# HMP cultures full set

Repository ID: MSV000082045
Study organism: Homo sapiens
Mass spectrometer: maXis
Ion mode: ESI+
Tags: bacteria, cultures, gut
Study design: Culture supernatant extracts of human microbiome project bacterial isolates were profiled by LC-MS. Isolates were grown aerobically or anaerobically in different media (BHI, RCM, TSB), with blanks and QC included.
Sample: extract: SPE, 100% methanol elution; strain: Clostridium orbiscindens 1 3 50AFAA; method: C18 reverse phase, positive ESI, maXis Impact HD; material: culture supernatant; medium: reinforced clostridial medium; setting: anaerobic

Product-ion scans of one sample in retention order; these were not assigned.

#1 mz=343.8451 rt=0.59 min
84.0418[71] 84.0793[632] 110.0712[999] 120.0825[192] 129.1028[287] 130.0847[140] 147.1127[222] 215.1413[98] 240.1281[76] 244.1661[318] 266.1626[143] 274.1563[145] 288.1502[140] 300.1640[67] 320.1489[161] 322.8484[85] 341.1794[142] 343.8421[208]

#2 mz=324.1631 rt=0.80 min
86.0973[124] 112.0847[204] 120.0809[322] 157.1100[126] 164.0958[126] 177.0998[266] 183.1235[107] 183.1487[194] 195.0765[213] 200.1500[627] 201.0859[215] 210.0892[531] 229.1550[231] 269.1610[251] 272.1362[999] 273.1358[146] 292.1635[447] 301.1651[227]

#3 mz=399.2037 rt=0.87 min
115.0523[55] 118.0649[76] 142.0628[41] 143.0738[45] 144.0802[43] 146.0592[256] 188.0714[999] 189.0746[66] 205.0967[554] 206.1025[48]

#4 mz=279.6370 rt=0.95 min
84.0797[111] 87.0907[47] 91.0531[47] 112.0844[123] 117.0538[45] 119.0498[83] 120.0538[52] 120.0819[140] 123.0462[50] 136.0752[999] 137.0753[74] 165.0543[166] 180.0797[78] 182.0855[52] 183.0861[59] 197.1008[241] 214.1322[344] 216.1373[48]

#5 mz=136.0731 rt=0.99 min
91.0520[269] 91.0678[115] 97.8810[47] 136.0751[999]

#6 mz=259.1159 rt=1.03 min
84.0444[98] 84.0836[82] 86.0918[101] 107.0494[104] 120.0275[84] 120.0842[68] 121.0013[87] 129.1035[158] 132.0443[70] 160.0765[68] 169.1303[76] 170.0551[113] 172.0098[84] 187.1317[68] 199.1118[76] 241.0877[82] 245.8246[84] 259.1168[999]

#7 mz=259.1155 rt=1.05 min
86.0946[228] 110.0699[135] 112.0852[122] 130.0783[228] 143.1193[110] 145.0558[126] 147.1127[110] 164.0487[118] 167.0577[143] 170.0570[139] 175.0854[194] 186.1085[110] 193.0292[105] 231.0840[114] 244.1159[105] 245.1013[110] 257.1265[126] 259.1139[999]

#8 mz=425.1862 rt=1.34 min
95.0603[70] 114.0687[74] 120.0819[83] 130.0664[70] 136.0743[301] 144.0824[111] 152.0732[77] 165.0742[103] 190.0692[133] 217.0775[78] 217.0956[75] 235.0833[117] 257.1602[78] 265.1516[85] 292.1064[113] 343.6521[252] 409.2015[83] 425.1854[999]

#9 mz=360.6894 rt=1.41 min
83.0591[233] 84.0429[251] 84.0779[351] 86.0948[388] 110.0714[620] 111.0751[192] 116.0688[999] 120.0769[182] 129.1024[566] 156.0729[201] 191.0619[214] 236.0553[173] 289.1633[228] 303.1588[246] 322.8347[192] 333.0471[255] 336.1223[182] 360.6935[470]

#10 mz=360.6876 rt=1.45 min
86.0933[182] 110.0698[330] 115.0698[117] 116.0692[999] 129.1022[453] 153.0589[120] 171.0745[188] 176.1173[160] 221.1262[117] 226.1091[139] 226.1492[133] 289.1604[422] 299.0983[120] 303.1496[191] 333.0518[336] 336.1256[145] 341.1195[173] 360.6896[857]

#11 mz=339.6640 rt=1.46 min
86.0932[238] 110.0694[235] 120.0811[184] 129.0991[187] 130.0505[269] 165.0815[187] 179.0897[163] 190.0610[717] 191.0630[160] 193.0730[228] 227.1008[204] 235.0816[999] 244.1268[251] 294.1204[163] 304.0995[207] 315.0925[153] 317.0990[166] 322.1167[235]

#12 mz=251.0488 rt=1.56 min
86.9890[40] 88.0379[268] 120.0438[290] 130.0314[70] 147.0549[576] 148.0584[48] 164.0163[86] 171.0570[28] 178.0320[101] 203.1189[24] 205.0425[144] 233.0376[52] 251.0499[999]

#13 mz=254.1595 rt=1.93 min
81.0326[105] 85.0259[172] 110.9757[118] 121.0992[151] 127.0406[105] 134.0188[126] 136.0875[109] 145.0429[164] 145.0557[180] 147.1149[134] 149.0179[113] 163.0578[999] 164.1196[118] 193.0000[130] 194.1078[134] 195.0929[269] 200.9252[109] 211.1183[172]

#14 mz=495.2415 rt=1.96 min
110.0737[77] 127.0856[66] 136.0676[46] 155.0835[92] 173.0909[70] 186.1245[43] 230.1115[109] 259.1133[999] 260.1186[173] 279.1352[43]

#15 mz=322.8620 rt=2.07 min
84.0795[434] 86.0944[999] 120.0819[206] 129.1038[246] 136.0735[192] 156.0778[210] 183.1502[764] 185.1056[181] 211.1480[286] 215.1414[282] 222.0633[181] 243.1449[195] 291.6920[308] 305.6929[463] 307.8591[221] 314.1996[739] 314.6993[391] 317.1016[243]

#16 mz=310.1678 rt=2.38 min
84.0778[233] 86.0970[134] 104.0519[824] 110.0654[72] 115.0831[77] 120.0811[213] 124.0813[62] 129.0988[101] 130.0516[63] 130.0865[194] 147.1109[153] 181.1309[51] 217.1304[168] 226.1502[118] 244.1667[999] 245.1460[241] 245.1671[220] 286.1678[136]

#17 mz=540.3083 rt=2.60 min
86.0953[212] 141.1009[57] 155.1184[124] 183.1130[67] 183.1494[113] 200.1391[699] 201.1399[51] 211.1435[88] 215.1394[999] 216.1425[161] 228.1347[209] 308.1946[82] 316.1880[75] 336.1571[76] 409.2426[57] 417.7408[104] 418.2398[50] 537.3038[68]

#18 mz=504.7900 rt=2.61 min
86.0960[80] 115.0864[46] 133.0604[55] 136.0748[67] 197.1283[70] 198.1244[42] 213.0878[98] 215.1384[43] 226.1182[140] 229.1547[237] 230.1139[999] 231.1167[106] 325.1886[42] 339.2035[62] 468.2450[79]

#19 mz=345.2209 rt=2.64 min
86.0953[262] 110.0700[999] 111.0730[54] 116.0696[500] 138.0667[81] 166.0616[94] 178.1346[230] 183.1473[75] 223.1554[408] 229.1541[616] 230.1581[66] 234.1240[46] 251.1498[685] 252.1561[84]

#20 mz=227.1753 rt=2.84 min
86.0958[196] 87.0949[41] 98.0934[29] 114.0918[27] 126.0893[33] 145.9348[27] 154.1610[60] 180.0834[24] 181.0915[47] 182.1509[146] 183.1557[63] 198.0503[36] 199.1816[178] 210.0906[23] 213.1732[37] 227.1777[999]

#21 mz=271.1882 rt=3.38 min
85.0990[219] 86.0569[211] 102.0896[343] 106.0890[219] 137.1012[172] 149.1237[297] 150.1378[219] 167.1405[312] 195.1363[343] 211.1447[515] 212.2453[172] 230.2768[320] 239.0711[180] 248.1287[250] 255.1644[523] 256.1612[234] 256.2693[726] 271.1873[999]

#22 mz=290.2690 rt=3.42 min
80.9450[33] 88.0753[58] 90.9783[58] 99.0387[53] 116.0614[75] 138.0670[45] 176.9985[58] 195.1180[55] 211.1469[60] 224.0408[43] 226.0385[53] 242.2525[156] 251.1619[75] 290.2697[999]

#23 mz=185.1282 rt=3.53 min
86.0941[129] 102.9503[107] 112.1089[161] 112.9916[98] 114.9426[80] 125.0435[112] 129.9629[125] 155.9729[120] 156.1260[116] 161.9112[116] 185.1270[999]

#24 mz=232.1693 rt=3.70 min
91.0554[63] 113.0717[60] 114.9109[37] 116.0020[63] 119.0890[91] 124.0009[65] 126.0989[85] 147.1143[65] 169.0217[51] 186.0179[71] 187.1433[91] 193.1270[51] 196.0186[102] 208.0753[85] 232.1707[999]

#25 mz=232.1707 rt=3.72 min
91.0516[125] 98.0560[30] 119.0837[180] 120.0435[113] 126.0853[49] 164.9806[54] 165.0036[52] 174.9952[64] 187.1485[64] 206.0094[34] 208.1010[47] 232.1709[999]

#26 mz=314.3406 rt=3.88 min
85.0303[73] 110.0642[43] 155.1457[142] 158.1890[55] 159.1951[45] 164.9800[36] 175.0295[33] 185.9939[38] 186.2216[67] 198.0065[42] 205.0271[29] 274.9018[31] 276.1017[38] 293.1318[38] 308.8777[36] 312.1509[47] 312.3163[83] 314.3404[999]

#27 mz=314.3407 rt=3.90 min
83.0796[70] 86.0963[85] 95.0793[51] 123.0557[51] 127.1125[61] 149.0779[51] 155.1519[70] 167.0162[76] 186.2223[173] 187.2235[54] 223.1708[82] 239.1607[51] 268.0859[103] 289.1045[61] 298.7037[88] 311.0442[70] 312.3299[366] 314.3429[999]

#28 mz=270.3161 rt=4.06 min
85.0999[8] 111.1203[9] 156.1754[22] 158.1907[183] 160.2014[8] 165.0617[8] 197.1186[9] 228.1795[8] 270.3152[999]

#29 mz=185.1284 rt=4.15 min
84.9573[169] 86.0954[305] 101.9477[101] 112.1113[151] 114.9574[158] 115.9273[194] 116.9936[108] 117.9595[111] 132.0498[111] 140.1093[226] 146.9540[115] 148.9577[108] 157.1344[180] 160.9754[129] 161.0780[122] 170.0788[115] 176.0569[101] 185.1312[999]

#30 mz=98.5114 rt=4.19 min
77.9993[125] 79.0202[273] 86.0246[170] 87.0027[977] 87.0887[103] 88.0228[959] 96.0080[999] 97.0098[100]

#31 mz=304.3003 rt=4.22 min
91.0539[192] 92.0573[9] 212.2373[110] 304.3005[999]

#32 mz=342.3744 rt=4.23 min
83.0879[122] 85.0956[131] 97.1013[148] 155.1472[170] 156.1416[109] 157.1431[105] 186.1917[144] 186.2188[179] 193.0251[140] 211.2081[153] 227.1282[109] 238.0611[166] 241.1443[135] 295.0200[140] 330.9652[118] 340.2601[148] 340.3545[912] 342.3751[999]

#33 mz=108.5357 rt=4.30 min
79.0186[92] 87.0042[668] 96.0086[999] 97.0276[129] 105.0122[267]

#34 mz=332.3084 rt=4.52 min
87.1036[55] 91.0512[55] 156.1762[89] 173.2056[53] 184.2037[66] 194.9817[45] 212.9294[60] 242.0516[59] 256.9913[53] 260.9543[62] 283.1717[45] 285.1014[59] 296.3336[151] 297.3409[106] 299.9037[47] 303.1319[59] 330.3265[76] 332.3098[999]

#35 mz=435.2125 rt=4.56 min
115.0755[182] 146.9830[76] 221.0531[52] 321.1446[999] 322.1454[78] 435.2140[328]

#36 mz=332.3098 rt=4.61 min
83.0888[37] 119.0753[42] 129.0724[49] 129.0931[35] 143.9948[37] 156.1725[44] 171.0461[58] 184.2062[47] 190.1415[44] 191.0274[51] 192.1497[39] 241.2821[56] 260.0388[47] 279.0366[49] 285.1133[56] 289.0672[39] 325.0937[42] 332.3120[999]

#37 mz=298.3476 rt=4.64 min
156.1778[14] 158.1897[100] 184.2202[6] 186.1820[6] 186.2225[71] 257.1720[5] 257.2455[7] 265.2194[6] 275.1669[7] 298.3475[999]

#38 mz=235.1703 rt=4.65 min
105.0658[123] 162.0081[84] 179.1015[39] 210.0367[130] 217.0830[60] 230.0066[84] 235.1702[999]

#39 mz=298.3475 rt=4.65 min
83.0770[5] 109.0775[6] 113.0551[6] 123.1146[7] 156.1756[7] 158.1907[112] 159.1917[12] 161.0642[7] 184.2063[6] 185.2013[8] 186.2228[91] 187.2315[14] 189.0750[7] 245.0293[8] 256.9908[6] 275.0050[6] 289.1022[11] 298.3477[999]

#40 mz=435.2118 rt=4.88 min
125.0668[39] 146.9402[62] 146.9842[58] 178.9745[49] 199.0763[44] 202.1713[41] 213.0057[47] 233.0308[45] 235.0296[42] 283.0786[50] 303.0187[41] 326.9482[47] 335.1230[132] 335.1476[89] 379.2039[42] 380.1648[52] 433.1289[68] 435.2131[999]

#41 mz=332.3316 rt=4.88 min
91.0529[255] 240.2698[192] 241.2761[15] 332.3321[999]

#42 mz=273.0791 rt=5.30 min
87.0440[92] 178.0522[95] 182.0532[99] 198.0643[82] 211.1406[141] 226.1134[76] 227.0532[108] 227.0712[115] 233.1244[184] 235.0790[102] 251.0635[59] 258.1430[82] 259.0869[368] 259.1700[108] 264.0742[95] 268.9492[76] 271.1152[59] 273.0781[999]

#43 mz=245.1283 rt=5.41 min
88.0673[141] 98.0598[81] 121.0848[120] 123.0476[154] 135.0903[51] 140.1464[166] 149.0157[68] 150.0039[107] 179.9445[132] 190.9398[141] 195.9905[81] 203.0028[81] 203.0352[85] 204.9644[128] 220.9071[81] 245.1303[999]

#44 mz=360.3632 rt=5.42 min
86.0584[6] 91.0521[88] 99.1216[6] 119.9609[5] 123.1183[5] 139.0547[5] 149.0227[6] 150.1033[6] 195.0172[12] 231.0834[5] 258.0510[6] 268.2979[103] 319.1028[6] 321.2465[7] 332.8645[6] 358.3574[7] 360.3636[999]

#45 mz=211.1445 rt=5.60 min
86.0966[132] 93.0196[25] 97.0635[20] 98.0557[43] 99.0647[25] 110.0735[22] 114.0872[28] 138.1300[42] 151.0720[19] 153.0687[21] 154.0678[35] 176.0247[26] 182.0994[25] 183.1448[35] 185.1666[19] 187.0815[27] 209.1241[29] 211.1457[999]

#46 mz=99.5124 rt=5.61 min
79.0177[610] 87.0037[350] 87.9987[79] 88.0219[999] 89.0246[153] 90.9395[83] 96.0092[700] 97.0099[248] 97.0274[826]

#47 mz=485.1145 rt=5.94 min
95.0859[39] 161.0260[48] 209.1319[53] 213.9987[53] 223.0677[51] 302.0595[35] 303.8375[55] 304.8963[55] 309.2107[39] 315.9765[43] 318.0175[61] 324.0165[53] 331.0181[42] 349.1990[35] 350.8892[37] 454.8053[40] 466.3675[47] 485.1120[999]

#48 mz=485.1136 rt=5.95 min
83.0492[47] 160.9427[55] 178.0841[64] 178.9754[64] 233.1304[72] 247.0569[47] 254.8755[45] 275.0963[45] 276.8716[47] 276.9212[51] 299.0646[53] 315.9550[55] 323.0901[70] 327.0761[47] 344.8707[41] 349.1840[43] 354.0952[62] 485.1141[999]

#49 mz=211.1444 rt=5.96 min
86.0957[191] 87.0990[12] 98.0609[26] 99.0621[9] 112.0290[10] 139.1347[12] 152.0658[12] 154.0716[12] 155.1593[10] 167.0218[13] 167.1569[10] 170.1926[12] 183.1516[24] 193.1230[10] 194.1098[11] 204.9481[12] 205.0057[12] 211.1450[999]

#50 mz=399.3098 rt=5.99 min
89.0585[44] 147.0932[53] 170.9697[42] 171.1024[85] 186.9507[55] 187.0037[42] 195.9151[53] 231.0773[62] 239.0356[37] 271.9360[37] 317.0889[69] 333.1367[39] 353.0998[37] 359.0947[39] 374.1422[48] 383.2123[44] 389.8450[44] 399.3082[999]

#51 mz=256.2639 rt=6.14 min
88.0766[69] 102.0972[63] 138.1304[69] 158.1479[60] 174.9059[72] 180.1164[42] 183.1353[75] 196.0331[96] 214.2195[72] 256.2648[999]

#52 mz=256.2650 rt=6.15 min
74.9355[78] 88.0712[101] 102.0910[151] 102.1086[55] 116.0721[105] 125.1111[188] 135.1058[105] 164.9338[73] 167.0232[133] 184.0677[133] 192.9690[124] 227.8954[60] 233.8996[133] 237.2190[110] 256.2657[999]

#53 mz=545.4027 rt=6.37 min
89.0535[20] 132.0815[26] 164.0236[28] 197.1236[26] 200.1333[28] 215.0445[41] 219.2079[29] 270.0947[22] 278.8921[26] 289.1588[28] 346.9264[23] 395.4879[33] 469.4853[30] 493.9968[21] 499.4981[25] 507.4845[42] 507.9988[28] 545.4040[999]

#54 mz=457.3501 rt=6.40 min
91.0451[42] 120.0663[51] 185.0686[38] 192.9112[40] 239.0108[42] 253.9949[37] 271.2575[62] 298.0476[42] 342.9860[42] 345.2207[35] 355.3994[40] 394.9952[40] 414.1869[51] 431.1857[51] 437.3439[37] 453.3418[40] 454.6929[46] 457.3507[999]

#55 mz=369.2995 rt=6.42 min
124.0857[78] 199.0053[78] 211.1468[83] 213.9152[58] 241.9817[55] 267.0287[67] 269.0392[47] 274.1714[78] 294.9685[50] 303.1245[211] 321.0692[55] 323.0935[92] 338.1542[80] 341.0862[55] 346.6756[67] 369.3008[999]

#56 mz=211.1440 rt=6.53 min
86.0954[100] 98.0630[61] 127.0855[40] 138.1254[34] 140.1447[31] 153.0700[77] 155.0788[70] 155.1555[110] 183.1490[90] 183.1705[37] 211.1453[999]

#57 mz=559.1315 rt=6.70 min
139.8831[30] 156.0355[37] 191.1157[41] 223.0394[24] 223.0651[49] 224.0525[36] 225.0403[67] 225.0661[37] 227.0454[57] 301.2110[39] 346.2373[25] 357.0659[26] 372.0992[64] 373.1006[32] 448.2734[28] 451.8716[24] 493.3565[29] 559.1290[999]

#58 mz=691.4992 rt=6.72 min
165.9303[37] 211.2344[26] 243.0208[30] 254.9814[24] 276.9500[23] 300.7958[24] 307.1587[25] 307.2797[30] 393.1816[23] 408.0264[40] 432.7744[29] 440.2525[25] 528.5897[32] 640.7993[38] 644.8967[27] 684.4242[27] 689.4582[29] 691.4963[999]

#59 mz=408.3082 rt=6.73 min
81.0185[298] 91.0522[124] 94.0264[298] 110.0157[128] 122.0265[162] 122.0553[94] 137.0432[102] 138.0509[90] 166.0889[128] 178.1248[181] 180.1018[94] 198.1312[98] 206.1509[162] 221.1774[256] 236.1595[279] 250.1788[999] 266.1692[264] 402.2110[102]

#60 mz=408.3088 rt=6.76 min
81.0163[541] 94.0281[186] 112.9938[90] 114.0687[116] 138.0489[193] 150.0872[166] 159.1091[106] 178.1277[259] 179.1211[93] 185.9478[86] 194.1157[139] 197.1243[113] 221.1802[173] 236.1629[524] 250.1785[999] 251.1843[123] 266.1700[564] 321.0862[110]

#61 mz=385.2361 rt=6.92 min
111.0795[51] 148.9608[72] 171.9674[45] 219.1133[63] 269.1329[63] 275.9197[51] 285.0491[105] 287.1221[45] 288.1308[58] 321.0456[136] 322.0537[56] 325.8095[54] 338.3377[63] 339.0644[92] 363.1727[45] 383.2619[74] 383.3145[49] 385.2390[999]

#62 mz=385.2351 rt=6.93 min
100.0767[40] 123.1149[37] 211.9713[48] 240.9887[36] 267.1024[45] 287.1269[109] 288.1298[33] 293.8730[67] 306.0602[39] 320.0562[39] 321.0388[40] 326.7866[42] 337.0510[40] 338.3427[70] 344.0328[33] 348.0558[34] 361.9621[42] 385.2361[999]

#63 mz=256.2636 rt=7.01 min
77.0048[88] 84.0777[84] 85.1004[72] 95.0886[80] 107.0707[145] 134.9706[103] 146.9692[80] 155.9917[65] 197.1192[76] 210.8832[126] 211.1270[65] 212.8853[69] 215.8914[122] 222.1548[137] 233.8970[103] 256.2667[999]

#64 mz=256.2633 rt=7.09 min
83.0858[65] 90.9771[58] 97.0630[113] 127.0246[79] 140.9791[58] 143.1643[62] 191.1659[93] 197.1310[76] 210.8907[124] 233.9016[309] 235.8872[48] 251.9163[100] 256.2641[999]

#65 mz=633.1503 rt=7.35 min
75.0277[41] 182.8960[34] 191.0092[45] 223.0608[69] 225.0409[102] 283.0361[48] 285.0079[70] 298.0890[46] 299.0574[83] 357.0669[57] 360.0153[35] 361.7690[34] 373.1497[64] 374.1052[101] 385.2409[38] 393.1097[39] 431.0822[38] 633.1545[999]

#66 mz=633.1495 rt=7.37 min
135.0690[114] 201.0439[109] 223.0586[188] 229.1469[124] 237.1208[124] 281.0567[158] 299.0585[163] 300.0797[178] 312.1245[134] 355.0684[178] 357.0810[129] 360.0386[129] 373.1041[124] 437.2373[124] 545.7900[124] 562.6253[158] 631.4553[208] 633.1448[999]

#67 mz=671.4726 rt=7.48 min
83.0901[226] 85.0989[164] 125.0956[636] 171.1049[229] 189.1130[428] 227.1290[999] 228.1271[149] 239.2383[114] 241.1600[123] 245.1457[126] 397.2184[818] 415.2360[952] 416.2378[196] 483.3702[600] 484.3735[357] 484.4170[129] 653.4668[565] 654.4568[387]

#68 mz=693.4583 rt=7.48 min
80.9562[45] 97.1032[39] 123.1171[29] 125.0025[35] 156.1161[33] 162.9079[51] 179.1816[40] 211.0951[172] 227.1336[38] 417.0284[38] 437.2196[57] 441.0370[44] 449.5247[40] 475.3505[31] 483.3653[35] 505.3885[34] 691.4677[31] 693.4563[999]

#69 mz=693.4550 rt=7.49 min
83.0710[30] 93.0695[31] 105.0350[29] 108.0945[51] 125.1003[43] 126.0975[37] 157.0816[52] 171.1017[55] 227.1414[42] 239.8784[36] 283.2538[32] 326.8171[30] 354.9680[30] 438.2295[36] 505.3437[76] 690.9407[30] 691.4346[38] 693.4590[999]

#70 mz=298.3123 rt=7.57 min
95.0838[690] 103.0730[619] 200.2002[595] 210.1938[357] 220.9731[880] 228.8884[690] 232.8664[405] 233.8981[619] 235.8721[999] 245.0669[452] 257.2432[571] 275.2538[547] 276.2578[405]

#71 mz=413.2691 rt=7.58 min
125.1073[34] 138.9668[30] 189.0134[56] 240.0709[41] 301.1368[141] 301.9268[30] 302.1467[34] 303.1501[42] 320.8187[39] 327.9225[37] 331.2241[34] 379.8264[35] 411.3167[69] 413.2664[999]

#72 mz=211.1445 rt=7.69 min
86.0968[113] 98.0591[68] 114.0914[46] 125.1100[31] 167.0991[23] 168.1364[40] 183.1526[54] 185.1657[19] 192.1003[23] 211.1458[999]

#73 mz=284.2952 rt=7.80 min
81.0712[98] 83.0858[112] 85.1077[53] 112.0740[120] 133.9744[56] 209.0647[50] 215.8939[53] 217.8655[92] 233.8988[78] 235.9119[95] 245.9608[67] 251.9023[56] 256.8962[67] 261.8772[95] 261.8985[115] 269.9186[62] 282.2612[59] 284.2965[999]

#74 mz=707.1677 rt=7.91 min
149.0458[49] 167.0566[48] 207.0344[43] 225.0441[71] 227.0399[60] 239.0827[43] 285.0094[67] 287.0095[84] 298.0896[51] 299.0631[131] 355.0641[86] 357.0699[61] 371.1015[55] 372.1029[65] 431.0854[67] 447.1229[77] 448.1211[48] 707.1702[999]
